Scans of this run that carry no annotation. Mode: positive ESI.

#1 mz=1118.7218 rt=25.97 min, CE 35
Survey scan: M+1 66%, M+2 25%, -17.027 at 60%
Ion m/z	Int.
367.1520	46
627.0970	100

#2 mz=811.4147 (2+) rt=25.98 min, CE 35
Ion m/z	Int.
308.3207	3
439.2805	2
626.5291	2
666.0717	13
667.0305	2
680.0942	49
680.8544	6
681.4973	3
722.6766	13
723.5118	3
727.6273	3
728.4006	3
736.6420	100
737.4539	21
788.1205	19
788.9454	4
793.2497	6
794.1030	7
801.8371	7
994.4587	4
995.4802	3
1065.4473	8
1066.4346	6
1164.4639	13
1165.5619	11
1166.6350	4
1221.5455	6
1222.5654	6

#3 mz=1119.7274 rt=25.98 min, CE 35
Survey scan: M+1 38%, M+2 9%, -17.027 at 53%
Ion m/z	Int.
570.6815	83
647.3525	53
857.1593	10
883.2743	13
1061.7727	27
1075.6758	47
1091.5342	71
1101.2144	100

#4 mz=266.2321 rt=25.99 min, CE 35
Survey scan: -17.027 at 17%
Ion m/z	Int.
138.1249	3
149.1141	2
156.1546	1
166.1182	10
167.1626	5
168.1785	1
174.1314	5
175.2227	1
195.1026	4
202.0889	37
203.0300	1
206.1405	2
209.1315	1
219.9772	2
221.0358	1
223.0968	5
225.0054	5
238.0663	100
239.0653	2
248.1097	10
249.0145	27
250.0722	7
251.0783	10

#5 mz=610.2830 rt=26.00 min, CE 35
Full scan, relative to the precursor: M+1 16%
Ion m/z	Int.
174.1576	2
192.1089	2
195.1061	14
196.1770	2
224.1903	2
236.1777	7
237.2443	1
336.3262	2
348.2281	2
354.1976	1
365.2653	12
366.2078	5
368.1656	12
369.2375	2
380.1572	2
397.2581	100
398.2999	22
404.1848	2
434.2646	3
436.1568	14
437.2811	2
448.2302	90
449.2047	21
560.1608	1
577.2696	22
578.3594	8
591.2914	2
592.2761	4

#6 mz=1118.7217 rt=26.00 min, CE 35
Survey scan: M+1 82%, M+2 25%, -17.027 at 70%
Ion m/z	Int.
356.1274	100

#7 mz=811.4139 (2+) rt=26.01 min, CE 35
Ion m/z	Int.
308.2863	3
666.1836	14
679.8034	22
680.5348	33
681.4802	3
722.7637	14
723.6570	4
727.7681	5
728.5068	2
736.6788	100
737.4567	27
780.3408	2
787.9785	11
788.6302	13
793.1422	5
794.0987	7
801.7525	4
802.5218	2
994.3968	4
995.4866	3
1065.4452	7
1066.4335	6
1067.4641	3
1164.5526	12
1165.5503	16
1166.6693	3
1221.5555	5
1222.5596	5

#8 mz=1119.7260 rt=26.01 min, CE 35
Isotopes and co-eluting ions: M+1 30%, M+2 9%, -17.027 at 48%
Ion m/z	Int.
720.9503	16
723.6305	18
828.2388	14
986.6790	50
989.1067	82
1008.7104	15
1009.5273	23
1026.5996	100
1059.6194	13
1098.6427	6
1101.2606	15

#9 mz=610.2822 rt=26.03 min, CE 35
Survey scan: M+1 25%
Ion m/z	Int.
174.1886	2
192.1880	2
195.2195	15
196.0731	1
224.2427	2
236.1834	7
336.2889	2
337.2860	2
348.3132	2
365.1809	12
366.1713	5
368.1840	11
369.3130	3
380.2131	1
397.2740	100
398.3175	24
404.2913	1
413.3092	2
434.1814	2
436.0872	15
437.1797	3
448.2388	96
449.2246	20
560.2419	1
577.2764	24
578.3810	8
591.2470	3
592.2841	4

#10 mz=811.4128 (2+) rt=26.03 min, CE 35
Ion m/z	Int.
308.1694	4
456.1874	2
538.1989	2
666.2474	12
666.8916	4
680.1996	42
681.0051	13
722.7342	13
723.4814	6
727.7462	3
728.3878	4
736.7593	100
737.5298	23
788.2844	19
789.0604	4
793.6373	14
794.6809	2
801.8141	3
994.3386	2
995.3703	4
1065.4375	5
1066.5107	7
1164.5439	9
1165.5493	15
1166.5845	7
1221.5305	4
1222.5599	7
1223.4863	3

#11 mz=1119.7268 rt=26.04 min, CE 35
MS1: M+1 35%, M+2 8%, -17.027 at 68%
Ion m/z	Int.
669.1578	24
721.6035	13
731.0125	19
733.1670	6
891.3082	11
957.1268	9
1066.2996	100
1101.1572	9

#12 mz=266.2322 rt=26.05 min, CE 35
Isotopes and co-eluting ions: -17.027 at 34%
Ion m/z	Int.
138.1022	3
166.1670	9
174.1938	7
195.0293	1
201.9830	51
203.0647	2
220.2456	5
223.1225	4
237.9626	100
238.9857	4
248.2974	15
249.1382	43
250.0852	6
251.0912	7

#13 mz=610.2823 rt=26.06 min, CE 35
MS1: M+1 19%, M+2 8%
Ion m/z	Int.
192.1912	2
195.0703	12
196.1733	2
224.2126	3
236.2146	7
242.2395	1
336.2365	1
354.2096	1
365.2545	11
366.3123	6
368.1356	12
369.1722	3
380.4144	1
397.2550	89
398.2932	35
404.2985	2
413.1750	2
434.1915	3
435.3916	2
436.1613	12
437.1989	5
448.2028	100
449.2653	36
577.2966	21
578.3326	13
580.3011	1
591.2774	2
592.2145	4

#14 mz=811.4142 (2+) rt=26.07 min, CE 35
Ion m/z	Int.
308.2001	2
439.1548	2
456.3334	2
538.3840	2
666.1729	15
666.9938	2
679.8226	25
680.4959	27
722.6623	11
723.4990	2
727.5931	5
728.5312	3
736.5995	100
737.4734	17
788.1406	16
789.0074	3
792.8202	2
793.6645	8
801.6727	5
994.5212	3
1065.4917	7
1066.4816	5
1164.5557	15
1165.5504	8
1166.6643	4
1221.5698	6
1222.5800	5
1223.5901	2

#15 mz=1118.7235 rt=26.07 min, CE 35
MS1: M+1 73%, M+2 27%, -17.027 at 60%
Ion m/z	Int.
435.3592	78
663.3881	78
751.6150	72
763.4738	100

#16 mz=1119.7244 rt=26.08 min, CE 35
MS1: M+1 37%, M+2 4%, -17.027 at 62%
Ion m/z	Int.
363.3747	79
619.6740	25
660.7325	34
810.8098	77
835.1405	55
878.6091	29
959.8827	44
989.7863	98
1006.3778	99
1055.4838	100
1062.4087	27
1099.9958	44

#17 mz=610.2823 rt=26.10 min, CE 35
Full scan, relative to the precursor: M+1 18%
Ion m/z	Int.
195.0888	15
196.1040	1
224.2814	3
236.2582	7
237.2859	1
336.2083	2
348.2150	2
354.3243	1
365.2887	9
366.3505	5
368.2453	9
369.3072	3
380.2286	1
397.2715	100
398.3533	24
404.1724	1
413.2189	2
434.1969	3
435.4069	1
436.2468	12
437.3467	3
448.2148	98
449.3249	24
577.3432	22
578.3085	11
580.2584	1
591.2115	3
592.2376	3

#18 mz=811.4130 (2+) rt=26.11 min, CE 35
Ion m/z	Int.
308.2148	2
456.2375	2
666.1190	12
666.9584	3
671.5691	2
680.1009	52
681.0022	13
722.7186	12
723.5698	2
727.8080	6
736.6286	100
737.4166	23
738.0759	2
788.1613	20
789.0397	5
793.1744	7
794.0161	6
801.7122	5
994.5361	4
995.5591	3
1065.5414	8
1066.5532	4
1164.5677	13
1165.6001	13
1166.5884	4
1221.5760	7
1222.5996	6
1223.6104	3

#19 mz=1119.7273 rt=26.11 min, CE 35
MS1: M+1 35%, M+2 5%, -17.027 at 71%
Ion m/z	Int.
518.1456	50
691.8817	100
693.3420	14
829.4156	19
975.5049	16
984.0017	17
1054.3340	68
1055.6049	29
1092.6213	10

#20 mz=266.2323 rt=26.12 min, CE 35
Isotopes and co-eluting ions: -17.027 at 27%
Ion m/z	Int.
136.1767	2
166.0725	14
167.0639	6
174.0399	5
202.0612	77
206.9081	2
220.1289	2
222.9786	4
225.1975	3
230.0478	2
230.9557	1
238.0350	100
238.9774	2
239.8317	1
248.1521	9
249.1275	29
250.2360	7
251.1389	15

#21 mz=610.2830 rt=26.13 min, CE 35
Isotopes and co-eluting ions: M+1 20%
Ion m/z	Int.
174.0961	2
192.1690	2
195.0568	16
196.0199	1
224.1725	2
236.2954	7
237.2391	1
336.2124	2
337.1456	1
348.3092	2
365.2352	11
366.3569	4
368.2285	10
369.2250	2
380.3022	1
397.2365	100
398.2387	26
404.2725	1
413.3721	2
434.2247	3
436.1292	13
437.2656	4
448.1968	92
449.2324	22
577.2595	21
578.3531	8
591.2120	2
592.2529	4

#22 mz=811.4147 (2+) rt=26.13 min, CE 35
Ion m/z	Int.
308.3904	2
665.8867	7
666.6532	7
671.5142	2
680.1004	46
680.9756	9
722.5976	12
723.4794	3
727.7433	3
728.3820	2
736.6270	100
737.5352	15
787.8159	9
788.6186	13
793.2668	7
793.9997	4
801.8222	6
802.6076	2
994.4523	3
995.5611	2
1065.5505	7
1066.5923	4
1164.6027	13
1165.5751	11
1166.6229	4
1221.5166	5
1222.5656	5
1223.5713	2

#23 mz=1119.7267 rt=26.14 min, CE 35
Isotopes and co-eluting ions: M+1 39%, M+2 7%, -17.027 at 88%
Ion m/z	Int.
572.3226	8
586.3836	25
588.2639	8
682.4148	16
751.4014	11
949.6851	12
957.4366	20
969.4227	12
970.7479	30
1074.7982	100
1081.5968	7
1089.1455	14
1101.3936	38

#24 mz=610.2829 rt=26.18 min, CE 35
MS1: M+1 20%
Ion m/z	Int.
195.0875	15
196.1057	2
214.9963	1
224.1061	2
236.1712	7
336.1846	2
337.1964	2
348.1603	2
365.1965	13
366.1929	5
368.1524	12
369.2176	2
380.3164	1
397.2892	100
398.2281	27
404.3042	1
413.3093	2
434.2313	3
436.1611	15
437.1951	5
448.2415	98
449.1841	27
560.2747	1
577.2919	23
578.3129	11
591.3062	2
592.2573	4
593.2460	1

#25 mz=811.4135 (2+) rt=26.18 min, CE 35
Ion m/z	Int.
308.2391	3
538.2428	2
665.7975	7
666.6050	13
680.1317	59
681.0901	11
682.3461	2
722.6320	12
723.4283	4
727.8082	3
728.5197	2
736.5765	100
737.5874	24
788.1276	20
789.0317	7
792.8289	4
793.6248	7
801.6788	6
802.3349	4
994.3904	4
995.5315	3
1065.4106	7
1066.5503	5
1164.5077	14
1165.5918	11
1166.5941	4
1221.6001	6
1222.6888	5

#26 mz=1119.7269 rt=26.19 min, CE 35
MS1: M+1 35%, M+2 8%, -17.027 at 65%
Ion m/z	Int.
540.2225	24
602.2979	22
683.6116	23
795.4701	46
806.3201	39
876.1726	50
974.6078	15
1073.6155	15
1079.5874	100
1091.3052	66
1092.7996	42

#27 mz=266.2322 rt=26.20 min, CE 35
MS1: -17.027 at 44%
Ion m/z	Int.
138.1830	3
160.0205	1
166.0736	8
167.1066	4
174.0747	3
175.1959	2
202.0546	35
203.1275	3
222.0422	1
223.0548	3
225.0707	2
237.9655	67
249.0311	100
250.1894	6
251.1202	9
252.2352	2

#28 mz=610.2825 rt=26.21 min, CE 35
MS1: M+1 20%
Ion m/z	Int.
192.2013	2
195.1529	13
196.1977	2
224.1322	3
236.2431	7
336.2702	1
337.2402	1
348.2454	1
354.3055	1
365.2626	12
366.2634	5
368.1970	12
369.1353	3
380.2248	1
397.2524	100
398.2244	31
413.3312	2
434.1507	4
436.0991	15
437.1826	3
448.2462	100
449.3320	30
560.1348	2
577.2907	20
578.4017	10
591.2253	1
592.2465	4
593.3130	1

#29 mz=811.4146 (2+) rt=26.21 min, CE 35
Ion m/z	Int.
308.2729	2
456.1042	2
538.2985	2
666.1265	11
666.9401	2
679.8641	19
680.5936	38
722.7714	15
723.5543	5
727.7315	2
728.5406	3
736.7319	100
737.5233	19
779.7108	2
788.2490	14
789.0368	5
793.5695	9
801.9225	2
994.4442	3
995.4753	2
1065.5579	6
1066.5815	7
1164.5386	11
1165.5461	14
1166.5134	5
1221.6934	3
1222.6445	5
1223.5134	2

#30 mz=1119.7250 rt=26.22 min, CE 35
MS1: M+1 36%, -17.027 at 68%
Ion m/z	Int.
371.3285	23
420.2418	9
579.4728	18
609.4326	56
667.1476	10
762.5625	53
885.1840	45
1071.8817	34
1084.4313	37
1100.9338	100

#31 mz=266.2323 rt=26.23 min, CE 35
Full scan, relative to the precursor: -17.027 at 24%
Ion m/z	Int.
101.1024	2
118.8769	1
166.0719	12
167.0493	6
174.1350	10
195.0481	4
201.9859	48
203.2449	2
205.1766	1
208.2301	4
208.9333	1
210.0502	1
219.9405	2
222.1754	3
223.0943	3
224.2823	1
225.2003	2
230.1948	3
238.0360	100
239.1614	2
248.2554	15
249.0693	9
250.1886	6
250.9936	11

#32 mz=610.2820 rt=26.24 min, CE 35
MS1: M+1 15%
Ion m/z	Int.
174.1738	3
192.2238	2
195.1624	15
196.1485	2
224.1124	3
236.1648	6
242.2240	2
348.2634	2
365.2228	9
366.2727	5
368.2253	12
369.1633	3
380.2969	2
397.2209	95
398.3317	31
404.2877	2
413.2815	2
434.2812	2
435.5343	2
436.1679	13
437.1507	4
448.1941	100
449.2323	32
560.3304	2
577.2803	20
578.3500	11
591.2737	2
592.2458	4

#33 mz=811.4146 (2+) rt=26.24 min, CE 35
Ion m/z	Int.
308.1654	3
456.1302	2
666.2216	15
667.0759	6
679.8389	14
680.4711	49
681.5399	3
714.6672	2
722.9516	21
727.9592	8
736.4180	26
737.0356	100
737.9292	9
788.4234	29
789.4827	3
793.7326	18
794.4995	2
802.2968	4
995.4026	3
1065.4705	4
1066.5198	10
1164.5940	10
1165.5796	18
1166.5115	5
1221.5664	5
1222.5896	13
1223.5779	2
1359.7776	2

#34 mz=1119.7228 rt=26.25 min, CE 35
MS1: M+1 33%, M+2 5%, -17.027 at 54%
Ion m/z	Int.
566.7278	11
754.2045	100
1060.2897	54
1089.0181	13

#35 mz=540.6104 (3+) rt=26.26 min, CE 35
Ion m/z	Int.
258.9702	9
310.1091	31
320.0715	8
325.2412	11
366.4197	9
394.3029	31
399.1755	45
402.0435	26
415.4742	36
420.4293	6
424.0637	11
431.4540	28
436.3990	18
454.7739	18
468.9199	10
482.3618	27
496.2445	28
496.9884	37
503.9354	24
506.6221	29
508.0948	15
509.6700	9
522.0886	30
523.3683	37
531.4222	35
550.9341	9
736.5458	100

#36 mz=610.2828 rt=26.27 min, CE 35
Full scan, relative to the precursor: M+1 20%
Ion m/z	Int.
174.0708	3
192.1570	2
195.1569	12
196.1765	2
224.1198	3
236.1976	7
336.2086	2
337.3459	1
348.2886	2
365.2484	11
366.1812	4
368.1597	12
369.3059	3
380.3800	2
397.2673	97
398.2969	25
404.1992	1
413.3528	2
434.2020	3
436.1277	16
437.2724	3
448.2046	100
449.1877	22
560.2404	1
577.2433	23
578.2480	8
591.2680	2
592.2322	3

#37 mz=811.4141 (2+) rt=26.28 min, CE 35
Ion m/z	Int.
308.2176	3
456.1854	2
665.8652	8
666.5984	8
671.1882	2
680.0953	48
680.9653	8
722.4171	7
723.0831	8
727.4662	3
728.0969	4
736.6417	100
737.5051	12
788.1357	18
789.0692	4
792.7503	3
793.3979	5
793.9979	3
801.7001	4
994.4924	4
1065.4954	7
1066.5334	4
1164.5488	16
1165.5563	11
1166.5332	3
1221.5806	5
1222.5767	4
1223.5846	2

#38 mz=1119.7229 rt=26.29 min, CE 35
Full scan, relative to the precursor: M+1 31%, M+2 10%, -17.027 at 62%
Ion m/z	Int.
707.2947	48
752.4642	34
810.2946	79
853.1965	40
907.1169	10
920.3777	23
958.7346	23
1007.7659	14
1059.2540	20
1060.0333	15
1061.4551	39
1076.7173	100
1091.7385	67
1104.1125	86

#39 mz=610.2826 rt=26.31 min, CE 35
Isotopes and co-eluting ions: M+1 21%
Ion m/z	Int.
174.0899	3
192.1771	2
195.1786	13
196.2238	1
224.2261	2
236.1393	7
336.0588	2
348.3784	2
365.2288	13
366.2941	6
368.1829	9
369.2209	2
380.3880	2
397.2424	91
398.2570	27
404.2568	2
413.2706	2
434.1767	3
435.3298	1
436.2165	13
437.1763	2
448.2435	100
449.2151	30
560.2549	1
577.3271	25
578.3271	10
591.1866	2
592.2260	3

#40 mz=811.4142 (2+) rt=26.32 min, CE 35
Ion m/z	Int.
308.2253	2
439.1270	2
538.3600	2
555.3486	2
666.1407	13
666.8843	3
680.2371	58
681.5574	3
722.7328	13
723.4627	3
727.5637	2
728.5683	3
736.6365	100
737.4616	20
788.2308	18
788.9927	4
793.6870	9
794.5690	3
801.7028	4
994.4832	3
995.4998	2
1065.4769	5
1066.4960	6
1164.5266	14
1165.5540	15
1166.6274	4
1221.7299	6
1222.5913	6

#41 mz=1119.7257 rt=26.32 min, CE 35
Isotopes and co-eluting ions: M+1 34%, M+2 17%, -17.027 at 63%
Ion m/z	Int.
363.8592	8
383.1687	7
510.9555	34
578.5081	14
795.1390	12
808.5282	35
890.9183	20
915.5282	3
1091.9521	16
1102.1885	100

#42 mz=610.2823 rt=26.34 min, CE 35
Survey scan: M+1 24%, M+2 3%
Ion m/z	Int.
174.1727	3
192.2246	2
195.0495	15
196.0752	1
224.2202	3
236.2523	8
336.0923	2
337.2905	2
348.2772	2
365.2551	11
366.2286	5
368.2380	11
369.3198	2
380.2521	2
397.2640	99
398.2439	26
404.2886	1
413.3792	2
434.2092	3
436.1140	16
437.2466	3
448.2696	100
449.2759	24
577.3086	22
578.3409	9
591.2332	2
592.2730	3

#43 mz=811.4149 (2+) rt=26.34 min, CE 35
Ion m/z	Int.
308.2193	4
439.0186	3
456.2270	3
666.0834	21
666.9297	5
680.1024	87
680.9933	14
722.6425	21
723.5211	5
727.7632	7
736.3996	100
737.0518	86
737.9717	3
787.8773	17
788.6111	18
793.2444	11
794.0258	8
801.6551	8
994.4431	7
995.4826	4
1065.4871	11
1066.5067	7
1164.5317	25
1165.5934	18
1166.6245	5
1221.5361	8
1222.5544	9
1223.6519	3

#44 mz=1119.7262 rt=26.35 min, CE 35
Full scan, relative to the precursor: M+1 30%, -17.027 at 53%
Ion m/z	Int.
359.1441	36
654.8522	28
751.0985	17
774.6304	17
845.2374	100
970.2340	24
987.0024	64
1018.0243	25
1023.2878	8
1059.6382	34
1081.0266	12
1098.6401	47

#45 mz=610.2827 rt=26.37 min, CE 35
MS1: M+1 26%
Ion m/z	Int.
174.2252	3
192.2251	2
195.1072	15
196.1649	2
215.1810	1
224.0940	2
236.1991	8
334.2308	1
337.2751	2
348.2285	2
354.2325	1
365.2263	13
366.3331	4
368.1714	10
369.2242	3
380.3321	2
397.2440	99
398.2433	25
413.3801	2
434.1608	3
436.1985	11
437.2555	2
448.2505	100
449.2938	26
577.2325	22
578.2970	9
591.2370	2
592.2855	3

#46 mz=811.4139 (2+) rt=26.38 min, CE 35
Ion m/z	Int.
308.2625	3
665.8909	7
666.4941	6
671.1078	2
679.7974	22
680.5148	32
681.5111	2
722.6186	12
723.5059	3
727.7845	4
728.4221	2
736.6688	100
737.5264	14
788.1450	18
789.0739	5
793.3405	6
794.1606	4
801.7292	6
994.5097	3
995.4563	2
1065.4775	6
1066.4777	5
1164.5972	14
1165.5707	12
1166.5166	3
1221.6345	6
1222.6323	4
1223.6191	2

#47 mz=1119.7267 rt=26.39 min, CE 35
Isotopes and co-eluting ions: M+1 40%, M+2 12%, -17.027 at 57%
Ion m/z	Int.
649.6501	25
854.2284	100
895.0543	79
956.9690	57
987.5688	45
1038.4916	25

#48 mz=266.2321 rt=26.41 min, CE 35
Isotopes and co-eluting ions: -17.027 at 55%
Ion m/z	Int.
135.1364	1
166.0287	13
167.0287	6
174.0258	6
174.9944	2
194.1373	1
197.0911	2
202.1147	68
203.1429	3
204.0498	3
206.2057	1
207.1264	1
208.0242	1
220.1321	2
221.8643	2
222.7959	3
237.9291	100
238.9939	3
249.0966	31
249.9685	4
251.0277	14

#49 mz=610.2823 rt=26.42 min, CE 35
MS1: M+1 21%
Ion m/z	Int.
174.1045	3
192.1713	2
195.0855	16
196.1712	2
224.2721	3
236.0710	8
237.1379	2
337.2957	1
348.3147	3
365.2197	12
366.2087	6
368.1876	10
369.2776	3
397.2570	93
398.3622	38
404.1642	2
413.2605	2
434.1708	2
435.3427	2
436.2436	12
437.2217	4
448.2096	100
449.1952	41
577.2298	20
578.2798	15
591.3120	3
592.3275	3
593.3204	2

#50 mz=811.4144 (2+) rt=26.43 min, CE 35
Ion m/z	Int.
308.2869	3
439.1926	1
538.2019	2
666.2202	10
666.9395	3
680.1569	44
680.9946	11
714.1299	2
722.1299	1
722.7628	10
723.4322	3
727.8469	5
736.7108	100
737.6097	18
788.3237	19
789.0974	3
793.1314	7
793.9627	6
801.8598	3
994.4509	2
1065.5858	7
1066.5156	4
1164.5081	10
1165.5310	14
1166.5942	5
1221.6680	5
1222.6741	7
1223.6736	2

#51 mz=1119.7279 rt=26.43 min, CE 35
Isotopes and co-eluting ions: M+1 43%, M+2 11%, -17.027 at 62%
Ion m/z	Int.
617.0333	66
785.3308	14
794.5132	7
1083.0430	27
1091.4307	100

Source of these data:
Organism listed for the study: Brassica oleracea var. capitata
MS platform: LTQ-FT (Thermo Fisher Scientific)
Sample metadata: tissue: leaf; cultivar: T-767; organism: Brassica oleracea var. capitata
Project: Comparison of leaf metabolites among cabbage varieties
